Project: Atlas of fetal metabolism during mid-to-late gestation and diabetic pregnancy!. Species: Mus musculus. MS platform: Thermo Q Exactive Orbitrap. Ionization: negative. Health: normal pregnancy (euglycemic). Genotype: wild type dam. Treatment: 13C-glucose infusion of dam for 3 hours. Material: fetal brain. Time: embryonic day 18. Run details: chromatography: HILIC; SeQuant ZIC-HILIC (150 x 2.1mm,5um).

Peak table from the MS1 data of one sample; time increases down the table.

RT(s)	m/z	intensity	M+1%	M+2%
1073	368.8664	1.5e4	-	-
1073	316.0432	1.5e4	-	-
1073	410.8226	8.6e3	-	-
1076	200.9557	1.4e5	-	-
1076	310.8761	7.2e4	-	-
1076	312.9003	7.0e4	32	-
1076	328.8774	7.0e4	-	-
1076	377.9810	5.3e4	-	-
1076	394.8483	5.3e4	-	-
1076	224.9142	5.1e4	-	-
1076	262.9067	4.6e4	-	-
1076	264.9071	3.6e4	-	-
1076	448.8344	2.3e4	-	-
1076	286.9211	1.9e4	-	-
1076	298.9390	1.4e4	-	-
1076	295.9213	1.2e4	-	-
1076	240.9485	1.2e4	-	-
1076	271.9067	9.8e3	-	-
1076	330.9983	9.1e3	-	-
1076	353.8742	8.8e3	-	-
1076	253.0792	8.5e3	-	-
1076	135.0645	8.3e3	-	-
1080	266.9279	1.1e5	-	-
1080	306.9201	6.0e4	-	-
1080	332.8994	5.6e4	-	-
1080	418.8640	4.1e4	-	-
1080	370.8707	3.8e4	-	-
1080	352.8922	3.7e4	-	-
1080	434.8403	3.6e4	-	-
1080	378.8715	2.8e4	-	-
1080	500.8111	2.8e4	-	-
1080	417.9734	2.8e4	-	-
1080	239.9281	2.3e4	-	-
1080	330.8788	2.3e4	-	-
1080	388.8637	2.0e4	-	-
1080	483.9444	1.7e4	-	-
1080	318.8867	1.7e4	-	-
1080	406.8791	1.7e4	-	-
1080	238.9115	1.4e4	-	-
1080	454.8376	1.3e4	-	-
1080	527.9698	1.1e4	-	-
1083	372.8914	9.0e4	-	-
1083	336.8870	8.2e4	-	-
1083	303.9009	6.9e4	-	-
1083	438.8629	6.1e4	-	-
1083	291.8939	5.7e4	-	-
1083	250.9191	5.6e4	-	-
1083	397.8571	5.5e4	-	-
1083	311.8895	4.9e4	-	-
1083	450.8393	4.6e4	-	-
1083	478.8550	4.3e4	-	-
1083	283.9050	2.7e4	-	-
1083	436.8419	2.6e4	-	-
1083	371.8686	2.1e4	-	-
1083	292.9096	2.1e4	-	-
1083	146.9642	2.0e4	-	-
1083	258.9079	2.0e4	-	-
1083	210.0789	2.0e4	-	-
1083	304.8997	2.0e4	-	-
1083	524.8277	1.9e4	-	-
1083	589.9084	1.8e4	-	-
1083	398.8696	1.3e4	-	-
1087	495.8322	7.7e4	-	-
1087	356.8831	7.6e4	-	-
1087	409.8648	7.2e4	-	-
1087	344.8752	6.7e4	-	-
1087	462.8468	6.4e4	-	-
1087	389.8683	5.9e4	-	-
1087	366.8829	5.8e4	-	-
1087	364.8712	5.6e4	-	-
1087	417.8530	4.9e4	-	-
1087	452.8499	4.7e4	-	-
1087	442.8500	4.2e4	-	-
1087	523.8167	4.1e4	-	-
1087	399.8682	3.9e4	-	-
1087	503.8206	3.9e4	-	-
1087	333.8968	3.8e4	-	-
1087	373.8832	3.8e4	-	-
1087	346.8865	2.8e4	-	-
1087	439.8607	2.8e4	-	-
1087	470.8349	2.7e4	-	-
1087	384.8739	2.6e4	-	-
1087	472.8474	2.4e4	-	-
1087	432.8557	2.2e4	-	-
1087	396.8593	2.1e4	-	-
1090	515.8284	5.8e4	-	-
1090	505.8314	5.4e4	-	-
1090	538.8177	4.8e4	-	-
1090	419.8646	4.7e4	-	-
1090	548.8137	4.4e4	-	-
1090	568.8102	4.1e4	-	-
1090	485.8357	4.0e4	-	-
1090	386.8787	4.0e4	-	-
1090	556.8029	3.4e4	-	-
1090	101.9791	2.9e4	-	-
1090	576.7987	2.9e4	-	-
1090	611.7953	2.7e4	-	-
1090	715.7502	2.6e4	-	-
1090	682.7651	2.2e4	-	-
1090	674.7720	2.2e4	-	-
1090	578.8112	2.2e4	-	-
1090	184.9506	2.0e4	-	-
1093	348.3856	8.1e4	61	-
1093	601.8004	7.5e4	-	-
1093	652.7865	5.8e4	-	-
1093	558.8133	4.7e4	-	-
1093	749.7564	4.6e4	-	-
1093	295.4038	3.0e4	-	-
1093	735.7460	2.3e4	-	-
1093	800.7221	2.2e4	-	-
1093	704.7610	2.1e4	-	-
1093	127.0132	1.8e4	-	-
1093	449.8413	1.8e4	-	-
1093	166.0645	1.7e4	-	-
1097	738.7528	1.8e5	19	-
1097	791.7348	1.2e5	-	-
1097	100.9944	9.5e4	-	-
1097	101.0106	8.7e4	-	-
1097	908.7018	8.6e4	-	-
1097	897.6999	8.2e4	-	-
1097	707.7649	7.9e4	-	-
1097	368.3817	7.5e4	53	-
1097	732.0878	5.8e4	-	-
1097	813.7288	5.6e4	-	-
1097	122.9803	5.1e4	-	-
1097	613.2949	5.0e4	-	-
1097	860.0413	4.3e4	-	-
1097	560.3129	4.3e4	-	-
1097	590.8120	4.2e4	-	-
1097	855.7209	3.8e4	-	-
1097	643.7921	3.6e4	-	-
1097	683.7695	3.1e4	-	-
1097	644.7816	3.0e4	-	-
1097	895.3632	2.6e4	-	-
1097	739.2560	2.6e4	129	-
1097	788.7321	2.5e4	-	-
1097	91.6371	2.2e4	-	-
1097	792.2389	2.1e4	-	-
1097	708.2648	2.1e4	-	-
1097	810.7257	2.0e4	-	-
1097	182.9802	1.6e4	-	-
1097	399.8817	1.6e4	-	-
1100	546.8217	1.8e5	-	-
1100	277.9232	1.5e5	-	-
1100	771.7388	1.4e5	16	-
1100	654.7839	1.4e5	-	-
1100	484.8480	1.2e5	-	-
1100	453.8475	9.9e4	-	-
1100	237.9307	9.0e4	-	-
1100	802.7363	9.0e4	-	-
1100	844.7176	8.9e4	21	-
1100	401.3675	8.3e4	-	-
1100	378.8840	8.3e4	-	-
1100	100.9803	8.2e4	-	-
1100	526.8245	8.1e4	-	-
1100	683.4359	8.1e4	-	-
1100	760.7466	8.1e4	-	-
1100	314.8983	7.9e4	-	-
1100	877.7032	7.7e4	-	-
1100	754.0783	7.4e4	-	-
1100	767.4093	7.0e4	-	-
1100	182.9549	6.9e4	-	-
1100	147.9610	6.6e4	-	-
1100	696.7709	6.2e4	-	-
1100	122.9611	5.9e4	-	-
1100	343.8945	5.6e4	-	-
1100	666.2767	5.1e4	52	-
1100	789.3996	4.9e4	-	-
1100	866.7109	4.7e4	-	-
1100	123.0019	4.6e4	-	-
1100	983.6671	4.4e4	-	-
1100	758.7475	4.1e4	-	-
1100	838.0526	4.1e4	-	-
1100	122.9492	4.0e4	-	-
1100	81.9894	3.9e4	-	-
1100	719.2588	3.9e4	99	-
1100	183.0277	3.8e4	-	-
1100	873.3733	3.6e4	-	-
1100	143.0308	3.5e4	-	-
1100	100.9767	3.5e4	-	-
1100	293.9183	3.4e4	-	-
1100	440.8836	3.4e4	-	-
1100	188.9287	3.2e4	-	-
1100	817.3927	3.1e4	-	-
1100	633.2911	3.1e4	76	-
1100	100.9794	3.0e4	-	-
1100	772.2403	2.8e4	83	-
1100	188.9657	2.7e4	-	-
1100	591.7996	2.6e4	-	-
1100	970.6750	2.4e4	-	-
1100	919.6905	2.3e4	-	-
1100	182.9460	2.3e4	-	-
1100	184.9937	2.2e4	-	-
1100	122.9562	2.2e4	-	-
1100	183.0234	2.1e4	-	-
1100	228.9186	2.1e4	-	-
1100	449.8582	2.0e4	-	-
1100	131.9661	2.0e4	-	-
1100	905.6883	2.0e4	-	-
1100	141.0207	1.9e4	-	-
